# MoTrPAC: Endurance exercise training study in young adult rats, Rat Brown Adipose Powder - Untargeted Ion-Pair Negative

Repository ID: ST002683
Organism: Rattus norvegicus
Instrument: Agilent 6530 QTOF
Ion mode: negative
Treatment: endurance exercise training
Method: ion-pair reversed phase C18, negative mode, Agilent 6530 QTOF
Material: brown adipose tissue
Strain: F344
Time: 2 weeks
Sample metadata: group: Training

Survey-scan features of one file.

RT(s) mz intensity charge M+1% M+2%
511 464.974 2.8e3 - - -
511 463.994 2.7e3 - - -
511 749.039 2.5e3 - - -
511 1164.104 2.5e3 - - -
511 606.085 2.4e3 - - -
512 78.960 1.0e4 - - -
512 361.075 8.3e3 - - -
512 1079.134 7.2e3 - - -
512 211.002 5.6e3 - - -
512 1073.156 5.3e3 2 80 -
512 1096.101 5.2e3 1 47 59
512 60.117 4.4e3 - - -
512 96.970 4.3e3 - - -
512 888.632 4.3e3 1 38 -
512 885.624 4.2e3 2 69 -
512 59.803 4.0e3 - - -
512 61.115 3.9e3 - - -
512 61.697 3.8e3 - - -
512 80.566 3.5e3 - - -
512 1160.139 3.5e3 1 48 -
512 60.067 3.3e3 - - -
512 80.625 3.0e3 - - -
512 61.617 2.7e3 - - -
512 1054.198 2.5e3 - - -
512 62.334 2.5e3 - - -
512 80.447 2.4e3 - - -
512 91.886 2.3e3 - - -
512 63.374 2.3e3 - - -
513 1062.665 1.0e4 - - -
513 1055.200 1.0e4 1 39 18
513 59.960 8.6e3 - - -
513 1059.156 6.0e3 2 76 -
513 59.881 5.7e3 - - -
513 459.196 5.4e3 - - -
513 63.455 5.2e3 - - -
513 443.985 5.1e3 - - -
513 60.011 5.0e3 - - -
513 59.908 4.8e3 - - -
513 60.038 3.9e3 - - -
513 709.128 3.9e3 - - -
